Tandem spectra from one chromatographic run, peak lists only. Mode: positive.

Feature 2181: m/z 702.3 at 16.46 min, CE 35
477.9 = 13, 509.4 = 20, 511.4 = 21, 512.4 = 13, 536.2 = 100

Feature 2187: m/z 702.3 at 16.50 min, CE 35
512.4 = 30, 536.2 = 100, 568.2 = 34

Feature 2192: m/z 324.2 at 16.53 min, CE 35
212.1 = 4, 268.2 = 100

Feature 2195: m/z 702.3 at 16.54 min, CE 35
492.3 = 74, 509.7 = 72, 512.1 = 100, 513.3 = 44, 535.3 = 31, 536.1 = 49, 537.4 = 44, 684.1 = 21, 685.3 = 48

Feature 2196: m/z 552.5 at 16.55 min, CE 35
255.1 = 27, 279.1 = 27, 314.1 = 25, 346.3 = 23, 348.3 = 100, 360.1 = 51, 363.1 = 21, 371.0 = 51, 372.5 = 75, 381.0 = 25, 393.1 = 19, 418.0 = 63, 422.1 = 41, 449.2 = 22, 455.5 = 34, 464.0 = 46, 535.4 = 64, 539.8 = 45

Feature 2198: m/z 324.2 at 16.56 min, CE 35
212.2 = 3, 268.1 = 100

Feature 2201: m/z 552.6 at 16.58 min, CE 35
210.7 = 23, 245.1 = 68, 247.3 = 42, 337.4 = 26, 357.2 = 73, 360.1 = 33, 372.0 = 39, 373.1 = 57, 387.1 = 28, 418.1 = 32, 419.1 = 54, 464.0 = 21, 493.2 = 35, 508.1 = 47, 516.4 = 33, 534.1 = 19, 535.2 = 100

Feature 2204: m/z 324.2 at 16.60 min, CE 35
212.1 = 3, 268.1 = 100

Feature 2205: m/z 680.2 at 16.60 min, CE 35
255.0 = 42, 281.2 = 28, 298.7 = 26, 340.7 = 24, 347.1 = 17, 364.4 = 87, 365.2 = 12, 452.8 = 25, 454.1 = 15, 472.3 = 23, 472.9 = 16, 479.0 = 31, 486.6 = 16, 496.5 = 22, 497.3 = 16, 529.7 = 14, 661.0 = 12, 662.6 = 100

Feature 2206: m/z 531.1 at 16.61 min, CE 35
249.1 = 4, 276.9 = 29, 289.1 = 4, 306.9 = 34, 309.0 = 7, 336.3 = 3, 337.0 = 11, 351.0 = 7, 369.1 = 25, 394.7 = 3, 396.4 = 15, 397.1 = 100, 413.1 = 6

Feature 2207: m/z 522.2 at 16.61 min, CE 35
284.0 = 5, 309.2 = 8, 324.9 = 100, 340.0 = 7, 342.4 = 6, 345.9 = 9, 423.9 = 17, 426.3 = 31, 431.9 = 5, 475.4 = 8, 486.7 = 57, 489.1 = 5, 504.3 = 58, 504.9 = 29

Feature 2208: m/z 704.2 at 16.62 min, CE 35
219.0 = 39, 223.0 = 8, 233.2 = 8, 287.1 = 12, 322.2 = 10, 347.1 = 19, 364.8 = 100, 450.8 = 19, 456.9 = 15, 464.6 = 10, 493.0 = 8, 511.3 = 21, 520.6 = 16, 538.6 = 11, 584.1 = 10, 596.1 = 11, 612.9 = 10, 632.7 = 15

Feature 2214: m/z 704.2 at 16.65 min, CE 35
201.0 = 9, 219.0 = 100, 231.1 = 26, 291.2 = 13, 347.0 = 37, 364.9 = 50, 415.5 = 23, 433.0 = 12, 450.9 = 10, 457.0 = 24, 503.1 = 11, 520.8 = 17, 521.4 = 20, 570.0 = 10, 611.9 = 12, 651.0 = 10, 668.4 = 28, 686.1 = 29

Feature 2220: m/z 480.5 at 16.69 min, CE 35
289.1 = 26, 318.2 = 18, 319.3 = 18, 320.1 = 20, 345.0 = 17, 345.9 = 43, 362.2 = 38, 363.8 = 28, 376.0 = 21, 382.2 = 61, 382.9 = 67, 390.6 = 32, 391.9 = 32, 434.0 = 16, 437.4 = 17, 462.1 = 71, 462.8 = 19, 463.4 = 100

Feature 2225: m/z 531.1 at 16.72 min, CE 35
249.0 = 2, 277.0 = 26, 288.8 = 4, 306.9 = 29, 309.0 = 5, 336.8 = 16, 351.1 = 7, 368.9 = 22, 395.0 = 4, 396.9 = 100, 413.0 = 7

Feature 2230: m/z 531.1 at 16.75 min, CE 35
277.0 = 21, 289.1 = 2, 306.9 = 23, 308.9 = 5, 336.7 = 12, 350.9 = 6, 369.0 = 20, 376.8 = 2, 394.9 = 4, 396.9 = 100, 412.8 = 10

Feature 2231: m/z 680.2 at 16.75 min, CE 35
216.7 = 36, 255.3 = 17, 281.0 = 79, 298.8 = 22, 305.4 = 18, 306.4 = 34, 323.0 = 42, 340.9 = 8, 364.4 = 100, 365.3 = 37, 454.9 = 16, 471.0 = 28, 472.6 = 30, 495.8 = 43, 496.8 = 16, 645.2 = 31, 661.5 = 59, 662.5 = 86

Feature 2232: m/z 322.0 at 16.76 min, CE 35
260.0 = 4, 278.0 = 100, 303.2 = 3, 304.0 = 3

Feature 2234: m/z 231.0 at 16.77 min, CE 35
71.0 = 15, 111.0 = 11, 114.8 = 5, 125.0 = 9, 127.1 = 6, 141.9 = 5, 143.0 = 100, 147.1 = 5, 153.1 = 7, 158.9 = 5, 169.0 = 15, 171.0 = 16, 183.9 = 8, 185.0 = 29, 195.1 = 7, 203.1 = 12, 212.3 = 13, 213.1 = 65

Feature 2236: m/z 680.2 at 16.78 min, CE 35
280.9 = 44, 298.8 = 100, 307.0 = 30, 314.8 = 33, 323.1 = 44, 340.8 = 45, 364.4 = 46, 377.0 = 22, 403.3 = 34, 453.1 = 38, 471.1 = 42, 472.4 = 20, 479.3 = 33, 495.6 = 19, 582.3 = 24, 645.2 = 32, 662.1 = 49, 662.7 = 27

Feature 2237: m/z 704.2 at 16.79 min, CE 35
219.0 = 36, 241.2 = 5, 251.3 = 4, 287.0 = 16, 300.3 = 4, 302.4 = 8, 305.1 = 8, 328.8 = 11, 347.0 = 29, 364.8 = 100, 371.3 = 13, 396.5 = 7, 450.9 = 54, 457.2 = 6, 505.1 = 8, 520.7 = 25, 539.3 = 6, 614.8 = 10

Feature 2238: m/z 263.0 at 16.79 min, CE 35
146.2 = 5, 149.0 = 28, 172.9 = 6, 177.0 = 16, 188.0 = 6, 191.2 = 6, 195.2 = 5, 199.0 = 6, 202.2 = 8, 203.1 = 12, 217.0 = 88, 219.1 = 5, 221.0 = 10, 227.0 = 11, 232.4 = 8, 234.9 = 14, 244.1 = 9, 245.1 = 100

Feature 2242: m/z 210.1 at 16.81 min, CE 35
175.0 = 5, 192.9 = 100

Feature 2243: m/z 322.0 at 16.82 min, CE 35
277.9 = 100, 304.0 = 2

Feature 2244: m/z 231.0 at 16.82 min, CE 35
71.0 = 18, 111.0 = 6, 115.0 = 9, 124.9 = 10, 126.9 = 8, 141.0 = 8, 143.0 = 100, 159.0 = 6, 168.0 = 7, 169.0 = 10, 171.0 = 27, 183.9 = 10, 185.0 = 36, 189.0 = 8, 195.0 = 7, 202.9 = 13, 212.0 = 15, 213.1 = 76

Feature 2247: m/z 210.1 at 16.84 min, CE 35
174.9 = 5, 192.8 = 100

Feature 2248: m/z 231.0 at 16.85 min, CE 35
71.0 = 16, 111.0 = 8, 115.1 = 9, 125.0 = 9, 127.0 = 6, 141.1 = 6, 143.0 = 100, 147.1 = 7, 167.9 = 7, 168.9 = 12, 170.9 = 14, 184.1 = 12, 185.0 = 30, 186.9 = 9, 195.1 = 8, 203.1 = 14, 212.2 = 17, 213.0 = 76

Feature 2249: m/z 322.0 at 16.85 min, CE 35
277.9 = 100

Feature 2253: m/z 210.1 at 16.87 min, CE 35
175.0 = 5, 192.8 = 100

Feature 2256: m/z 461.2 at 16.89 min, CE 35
176.9 = 5, 181.0 = 4, 191.1 = 25, 193.0 = 78, 207.0 = 100, 208.9 = 11, 225.1 = 7, 269.1 = 5, 281.0 = 12, 288.7 = 10, 298.9 = 38, 306.9 = 5, 324.8 = 14, 327.1 = 5, 370.4 = 13, 387.1 = 4, 415.2 = 4, 443.2 = 16

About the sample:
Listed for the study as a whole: Petroselinum crispum, blank sample
Mass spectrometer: LTQ-FT (Thermo Fisher Scientific)
Run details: treatment: greenhouse grown, 15N labeled; organism: Petroselinum crispum; tissue: shoot
Dataset: LC-MS analysis of parsley
